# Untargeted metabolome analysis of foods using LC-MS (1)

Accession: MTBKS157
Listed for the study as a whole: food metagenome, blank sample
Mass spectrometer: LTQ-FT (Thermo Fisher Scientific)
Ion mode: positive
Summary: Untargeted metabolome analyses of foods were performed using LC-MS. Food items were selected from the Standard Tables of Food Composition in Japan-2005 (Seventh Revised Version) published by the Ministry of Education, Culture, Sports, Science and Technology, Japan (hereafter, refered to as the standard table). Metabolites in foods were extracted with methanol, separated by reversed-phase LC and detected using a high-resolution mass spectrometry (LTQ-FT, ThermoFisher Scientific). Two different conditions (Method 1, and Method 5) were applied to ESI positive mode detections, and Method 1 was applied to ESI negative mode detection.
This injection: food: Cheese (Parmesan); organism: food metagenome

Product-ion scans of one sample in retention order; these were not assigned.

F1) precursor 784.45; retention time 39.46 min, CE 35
very strong [> 50 %]	405.92, 713.38, 734.10, 755.00, 763.40, 765.31, 767.66, 768.88

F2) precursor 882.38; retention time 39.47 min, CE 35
very strong [> 50 %]	810.57, 811.43, 863.27, 869.75
strong [20–50 %]	802.93, 805.29, 809.02, 837.31, 859.62, 868.96

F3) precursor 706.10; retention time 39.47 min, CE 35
very strong [> 50 %]	695.04
strong [20–50 %]	691.84, 693.09
medium [5–20 %]	406.00, 550.51, 682.62, 690.49, 696.19

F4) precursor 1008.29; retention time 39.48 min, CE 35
very strong [> 50 %]	810.58, 923.73, 928.37, 946.25, 985.93
strong [20–50 %]	811.55, 909.57, 920.09, 924.92, 960.42, 966.78, 968.07, 973.76, 976.55, 994.56

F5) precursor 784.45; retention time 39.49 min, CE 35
very strong [> 50 %]	405.86, 755.86, 766.99, 767.81, 772.44, 773.85

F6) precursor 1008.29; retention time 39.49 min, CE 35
very strong [> 50 %]	810.57, 811.54, 928.38, 945.60, 960.30, 965.52, 986.33, 994.80
strong [20–50 %]	805.37, 857.95, 859.48, 923.19

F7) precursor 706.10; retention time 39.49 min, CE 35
very strong [> 50 %]	694.99
medium [5–20 %]	406.09, 652.54, 682.34, 691.98, 692.91, 696.77

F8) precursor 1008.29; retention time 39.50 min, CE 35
very strong [> 50 %]	810.54, 811.57, 923.41, 979.17, 985.77
strong [20–50 %]	928.19, 928.91, 945.03, 975.47

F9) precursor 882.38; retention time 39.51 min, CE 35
very strong [> 50 %]	810.55
strong [20–50 %]	770.56, 806.22, 811.59, 843.84, 863.56, 869.09, 869.90

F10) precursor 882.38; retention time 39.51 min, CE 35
very strong [> 50 %]	810.61
strong [20–50 %]	803.26, 811.60, 812.56, 851.64, 860.10, 870.35
medium [5–20 %]	405.97, 844.67, 869.59

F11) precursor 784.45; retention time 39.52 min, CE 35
very strong [> 50 %]	405.78, 745.49, 768.95, 772.07, 774.53

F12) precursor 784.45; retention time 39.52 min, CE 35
very strong [> 50 %]	405.93, 587.87, 745.14, 770.17, 773.66
strong [20–50 %]	755.28, 763.55, 768.84, 774.55

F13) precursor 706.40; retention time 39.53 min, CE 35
very strong [> 50 %]	695.04
strong [20–50 %]	691.77
medium [5–20 %]	550.52, 692.63, 693.75

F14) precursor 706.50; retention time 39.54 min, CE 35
very strong [> 50 %]	695.04
strong [20–50 %]	693.07
medium [5–20 %]	405.70, 692.22, 696.21

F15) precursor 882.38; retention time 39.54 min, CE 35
very strong [> 50 %]	810.54
strong [20–50 %]	803.11, 811.53, 820.60, 862.92, 869.28
medium [5–20 %]	770.49, 805.38, 837.46, 859.59, 865.82

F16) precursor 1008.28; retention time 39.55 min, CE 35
very strong [> 50 %]	810.58
strong [20–50 %]	811.61, 859.42, 917.02, 920.08, 923.72, 928.71, 945.72, 956.29, 959.98, 960.83, 962.17, 962.91, 968.24, 975.80, 982.63, 985.60, 992.61, 994.48
medium [5–20 %]	973.41

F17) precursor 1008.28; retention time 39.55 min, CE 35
very strong [> 50 %]	810.58, 923.88, 959.97, 986.11
strong [20–50 %]	811.60, 924.88, 928.40, 962.57, 967.57, 968.40, 975.76, 976.68, 985.10, 992.34, 993.32, 994.41

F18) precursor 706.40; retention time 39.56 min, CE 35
very strong [> 50 %]	695.08
strong [20–50 %]	692.24
medium [5–20 %]	405.97, 682.75, 684.32

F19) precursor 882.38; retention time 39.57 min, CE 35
very strong [> 50 %]	810.60
strong [20–50 %]	713.53, 805.25, 811.55, 843.36, 862.96, 864.24
medium [5–20 %]	803.21, 820.74, 857.63, 869.84

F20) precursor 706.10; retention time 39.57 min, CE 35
very strong [> 50 %]	695.08
medium [5–20 %]	406.01, 550.53, 620.20, 682.27, 688.07, 691.81, 692.88, 696.20

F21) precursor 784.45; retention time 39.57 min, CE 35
very strong [> 50 %]	405.78, 713.55, 745.34, 765.31, 767.08, 767.72, 768.77

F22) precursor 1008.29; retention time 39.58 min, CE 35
very strong [> 50 %]	810.57
strong [20–50 %]	811.61, 859.52, 900.31, 917.44, 921.54, 923.20, 924.04, 928.34, 929.01, 956.48, 961.00, 962.73, 968.10, 975.99, 986.01

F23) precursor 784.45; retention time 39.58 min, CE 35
very strong [> 50 %]	745.39, 754.90, 763.49, 767.39, 774.52, 776.27
strong [20–50 %]	406.18, 739.33

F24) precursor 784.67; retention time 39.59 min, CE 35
very strong [> 50 %]	406.01, 755.40, 765.17, 767.54, 774.70
strong [20–50 %]	745.54, 762.85

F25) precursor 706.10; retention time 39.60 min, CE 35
very strong [> 50 %]	695.09
strong [20–50 %]	693.14
medium [5–20 %]	405.83, 550.64, 675.86, 683.77, 691.04, 691.94, 694.18, 696.04

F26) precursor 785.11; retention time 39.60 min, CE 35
very strong [> 50 %]	405.99, 755.31, 767.05, 769.15, 773.95, 774.89
strong [20–50 %]	742.89, 772.20

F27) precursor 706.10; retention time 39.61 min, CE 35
very strong [> 50 %]	695.12
medium [5–20 %]	406.01, 682.15, 691.55, 692.23, 693.91, 696.31

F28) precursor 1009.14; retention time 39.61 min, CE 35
very strong [> 50 %]	810.56, 811.58, 919.95, 928.26, 945.61, 960.60, 985.59, 986.43
strong [20–50 %]	859.32, 906.39, 923.12, 956.32, 966.99, 968.55, 982.40, 994.83

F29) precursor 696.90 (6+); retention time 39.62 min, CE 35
very strong [> 50 %]	770.37, 793.20
strong [20–50 %]	807.40
medium [5–20 %]	660.94, 760.03, 760.65, 788.44, 792.58, 805.69, 806.73, 810.59, 842.78, 1920.39, 1968.88, 1970.01, 1971.40, 1983.67, 1987.58, 1998.04
weak [≤ 5 %]	642.08, 853.38, 1012.94

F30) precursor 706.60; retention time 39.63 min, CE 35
very strong [> 50 %]	695.07
strong [20–50 %]	692.30, 693.30
medium [5–20 %]	405.97, 550.42, 658.72, 680.60, 682.54, 691.52, 695.96

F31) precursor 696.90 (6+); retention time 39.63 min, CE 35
very strong [> 50 %]	770.44, 793.10
strong [20–50 %]	1939.07
medium [5–20 %]	660.94, 760.13, 788.54, 807.19, 1960.18, 1980.76, 1999.31
weak [≤ 5 %]	755.24, 769.81, 789.66, 792.42, 810.41, 1866.75, 1900.73, 1919.55, 1945.10, 1950.62, 1965.19, 1971.28

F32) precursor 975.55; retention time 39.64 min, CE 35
very strong [> 50 %]	810.52, 940.42
strong [20–50 %]	808.66, 811.56, 842.57, 899.77, 909.87, 910.68, 919.87, 923.78, 924.74, 933.66, 934.35, 947.04, 960.15, 962.49, 966.21
medium [5–20 %]	927.24, 936.91, 938.09, 956.63

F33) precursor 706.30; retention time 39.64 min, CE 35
very strong [> 50 %]	695.06
strong [20–50 %]	696.67
medium [5–20 %]	406.05, 494.20, 550.48, 676.02, 682.43, 692.11, 693.21

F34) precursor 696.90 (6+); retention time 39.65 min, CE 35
very strong [> 50 %]	770.38, 793.00
strong [20–50 %]	807.18
medium [5–20 %]	674.73, 788.54, 843.12, 1914.46, 1982.36, 1990.90, 1994.85
weak [≤ 5 %]	660.96, 759.99, 792.38, 805.98, 810.56, 811.56, 1871.65, 1902.94, 1903.89, 1939.27, 1957.63, 1999.78

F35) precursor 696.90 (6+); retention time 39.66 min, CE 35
very strong [> 50 %]	770.38, 793.04
strong [20–50 %]	1998.39
medium [5–20 %]	760.28, 788.66, 807.25, 810.70, 1917.47, 1932.76, 1953.84, 1993.09
weak [≤ 5 %]	405.96, 661.16, 755.09, 805.64, 842.89, 1908.74, 1958.79, 1982.79, 1990.52, 1996.62, 1997.73

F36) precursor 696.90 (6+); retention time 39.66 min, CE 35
very strong [> 50 %]	770.29, 792.93
strong [20–50 %]	807.09
medium [5–20 %]	760.14, 788.45, 810.51, 842.83, 1970.95, 1979.55, 1994.07
weak [≤ 5 %]	661.13, 674.47, 755.10, 771.06, 789.44, 794.19, 811.66, 1840.32, 1902.26, 1929.35, 1978.58, 1993.08

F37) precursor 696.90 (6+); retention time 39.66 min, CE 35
very strong [> 50 %]	770.43, 793.10
medium [5–20 %]	661.14, 760.38, 789.12, 792.45, 806.78, 807.48, 842.87, 1961.07, 1974.63
weak [≤ 5 %]	406.05, 788.34, 794.97, 810.55, 811.52, 1865.79, 1873.46, 1943.60, 1947.90, 1977.60

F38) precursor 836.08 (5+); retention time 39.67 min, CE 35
very strong [> 50 %]	770.40, 962.71
strong [20–50 %]	792.96, 810.53, 1123.70
medium [5–20 %]	405.90, 760.16, 789.66, 811.62, 814.69, 821.00, 923.53, 958.42, 990.79, 1006.95, 1013.11, 1052.79, 1088.90, 1122.81, 1977.94, 1982.56, 1995.95

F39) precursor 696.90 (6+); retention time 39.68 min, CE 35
very strong [> 50 %]	770.36, 793.01
medium [5–20 %]	661.02, 760.26, 788.63, 807.16
weak [≤ 5 %]	405.98, 674.58, 755.22, 771.47, 787.96, 789.63, 806.41, 810.61, 843.10, 1903.64, 1979.07, 1988.78

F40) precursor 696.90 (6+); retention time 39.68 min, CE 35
very strong [> 50 %]	770.51, 793.05
medium [5–20 %]	661.15, 760.24, 769.91, 788.42, 807.24, 842.81, 1965.53
weak [≤ 5 %]	642.14, 674.78, 755.13, 789.43, 806.43, 810.58, 1848.49, 1947.09, 1975.37, 1980.79, 1988.41, 1991.95, 1999.51

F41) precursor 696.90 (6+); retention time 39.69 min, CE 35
very strong [> 50 %]	770.36, 792.93
medium [5–20 %]	660.91, 760.28, 788.41, 806.28, 807.16, 842.85, 1968.91, 1970.85, 1974.79, 1992.68, 1999.97
weak [≤ 5 %]	674.72, 755.30, 769.76, 771.24, 789.28, 805.20, 810.63, 1013.03, 1774.23

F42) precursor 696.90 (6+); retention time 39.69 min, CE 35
very strong [> 50 %]	770.45, 793.12
medium [5–20 %]	661.06, 759.99, 788.55, 807.22
weak [≤ 5 %]	755.22, 760.65, 766.80, 771.86, 789.43, 805.44, 806.51, 810.56, 842.78, 1012.98, 1983.75, 1994.22

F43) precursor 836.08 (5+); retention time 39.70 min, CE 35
very strong [> 50 %]	962.69
strong [20–50 %]	760.15, 770.38, 793.04, 810.53, 990.84, 1123.58
medium [5–20 %]	755.64, 811.53, 813.87, 814.89, 923.45, 1002.00, 1006.51, 1008.75, 1013.03, 1951.09, 1965.41, 1973.66, 1974.83, 1980.51, 1993.39

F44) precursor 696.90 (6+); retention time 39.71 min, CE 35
very strong [> 50 %]	770.33, 792.92
strong [20–50 %]	807.15
medium [5–20 %]	660.93, 760.12, 788.46, 842.91, 1987.07
weak [≤ 5 %]	641.93, 674.75, 755.28, 794.03, 810.46, 1944.16, 1956.83, 1961.01, 1976.73, 1983.75, 1990.87, 1995.28, 1998.42, 1999.47

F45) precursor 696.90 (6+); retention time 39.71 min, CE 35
very strong [> 50 %]	770.46, 793.11
strong [20–50 %]	807.21
medium [5–20 %]	661.09, 760.19, 769.85, 788.71, 792.50, 810.56, 843.21
weak [≤ 5 %]	641.88, 674.74, 755.29, 760.91, 772.01, 789.79, 803.47, 1949.56, 1955.35, 1986.18, 1987.91

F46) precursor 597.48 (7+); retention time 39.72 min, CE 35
very strong [> 50 %]	642.15, 661.05
strong [20–50 %]	1978.66
medium [5–20 %]	566.79, 639.25, 760.03, 770.46
weak [≤ 5 %]	219.01, 550.50, 625.68, 643.12, 658.19, 674.70, 788.42, 1936.24, 1954.78, 1971.51, 1987.19, 1995.53, 1996.66, 1997.79, 1999.36

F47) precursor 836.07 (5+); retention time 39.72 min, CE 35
very strong [> 50 %]	770.34, 962.71
strong [20–50 %]	760.15, 793.12, 810.59, 990.99
medium [5–20 %]	788.60, 789.78, 811.62, 814.08, 814.71, 906.37, 923.58, 1008.29, 1012.87, 1013.57, 1085.99, 1123.24, 1123.98, 1891.24, 1910.90, 1925.23

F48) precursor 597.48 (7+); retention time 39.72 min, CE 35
very strong [> 50 %]	642.19, 661.10
strong [20–50 %]	770.42
medium [5–20 %]	657.92, 760.19
weak [≤ 5 %]	219.00, 406.00, 566.77, 608.56, 630.65, 631.43, 643.42, 673.12, 674.63, 725.46, 751.08, 788.56, 1941.53, 1953.10, 1957.86, 1979.18, 1989.73

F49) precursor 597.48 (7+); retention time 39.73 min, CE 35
very strong [> 50 %]	642.20, 661.04
strong [20–50 %]	770.35
medium [5–20 %]	566.76, 639.11, 658.11, 760.12, 788.73
weak [≤ 5 %]	405.94, 562.36, 608.33, 630.59, 644.33, 662.31, 672.95, 674.35, 760.90, 810.54, 1953.71, 1956.01, 1988.88, 1989.86

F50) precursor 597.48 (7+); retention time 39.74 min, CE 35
very strong [> 50 %]	642.18, 661.13
strong [20–50 %]	770.38
medium [5–20 %]	639.15, 660.47, 674.84, 760.17, 1937.41, 1966.20, 1976.36, 1988.35
weak [≤ 5 %]	406.03, 608.51, 630.97, 643.35, 673.17, 788.36, 1933.12, 1945.62, 1964.73, 1967.29, 1997.60

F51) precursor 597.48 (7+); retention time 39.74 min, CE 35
very strong [> 50 %]	642.16, 661.01
strong [20–50 %]	770.35
medium [5–20 %]	639.20, 672.89, 760.15, 1885.41, 1942.19, 1950.72, 1984.11
weak [≤ 5 %]	219.04, 405.85, 566.72, 608.44, 631.29, 643.29, 674.57, 755.25, 788.24, 810.66, 1940.73, 1986.75

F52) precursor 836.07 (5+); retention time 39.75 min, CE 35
very strong [> 50 %]	770.37, 810.55, 962.48, 963.12
strong [20–50 %]	760.22, 793.04, 811.55, 990.80, 1123.56, 1903.80, 1957.73, 1968.58
medium [5–20 %]	790.06, 906.32, 923.67, 991.45, 1013.33, 1124.17, 1929.80, 1930.80, 1978.82, 1982.40

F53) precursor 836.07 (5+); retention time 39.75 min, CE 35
very strong [> 50 %]	962.52
strong [20–50 %]	770.40, 793.06, 810.43, 990.82, 1123.65
medium [5–20 %]	755.22, 760.11, 769.74, 777.96, 789.52, 811.42, 814.57, 906.26, 923.72, 1006.36, 1013.43, 1089.14, 1962.25, 1980.82, 1986.92, 1988.33

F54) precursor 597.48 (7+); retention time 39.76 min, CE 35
very strong [> 50 %]	642.18, 661.05
strong [20–50 %]	770.47
medium [5–20 %]	566.77, 639.30, 658.13, 760.20, 788.48
weak [≤ 5 %]	406.10, 625.86, 631.08, 643.45, 662.10, 672.63, 673.35, 810.49, 1868.96, 1914.63, 1942.41, 1948.24, 1958.79, 1981.25

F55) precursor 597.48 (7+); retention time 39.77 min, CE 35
very strong [> 50 %]	642.22, 661.08
medium [5–20 %]	639.09, 658.18, 672.68, 760.39, 770.42, 788.41, 1828.30, 1988.47
weak [≤ 5 %]	219.00, 406.02, 566.83, 608.61, 643.42, 644.14, 662.62, 725.31, 1911.85, 1925.58, 1947.49, 1983.12

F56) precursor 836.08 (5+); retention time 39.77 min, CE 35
very strong [> 50 %]	770.29, 792.88, 810.54, 962.42, 963.11, 1123.53
strong [20–50 %]	760.06, 788.60, 789.62, 811.61, 814.76, 1013.47, 1864.15, 1982.36, 1983.55, 1993.92, 1998.41
medium [5–20 %]	990.70, 991.33, 1006.58, 1008.58, 1967.72

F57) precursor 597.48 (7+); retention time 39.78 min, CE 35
very strong [> 50 %]	642.15, 661.01
strong [20–50 %]	770.32
medium [5–20 %]	405.88, 566.70, 639.22, 658.04, 760.13, 788.37, 810.61, 1952.31
weak [≤ 5 %]	608.32, 627.47, 631.06, 643.50, 644.48, 662.15, 667.82, 672.86, 725.50, 1905.06, 1997.13

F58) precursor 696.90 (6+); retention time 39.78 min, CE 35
very strong [> 50 %]	770.25, 792.87
strong [20–50 %]	806.99
medium [5–20 %]	660.96, 760.24, 788.37, 1977.25
weak [≤ 5 %]	405.95, 642.14, 674.37, 750.86, 755.11, 789.33, 793.77, 805.33, 810.53, 842.95, 1907.00, 1969.77, 1985.55, 1994.21, 1997.54

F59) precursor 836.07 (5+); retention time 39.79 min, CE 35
very strong [> 50 %]	770.39, 962.75, 1987.67
strong [20–50 %]	810.57, 1906.35
medium [5–20 %]	405.95, 667.80, 760.15, 790.00, 792.95, 811.60, 814.70, 867.16, 923.19, 991.05, 1008.62, 1012.92, 1013.81, 1123.38, 1124.11, 1992.56, 1994.69

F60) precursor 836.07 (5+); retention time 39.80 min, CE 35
very strong [> 50 %]	770.30, 962.60
strong [20–50 %]	760.14, 793.02, 810.58, 1123.26, 1978.33
medium [5–20 %]	405.97, 788.34, 789.39, 790.03, 811.67, 814.78, 923.66, 958.31, 975.53, 990.81, 1008.62, 1013.38, 1123.90, 1954.88, 1981.48
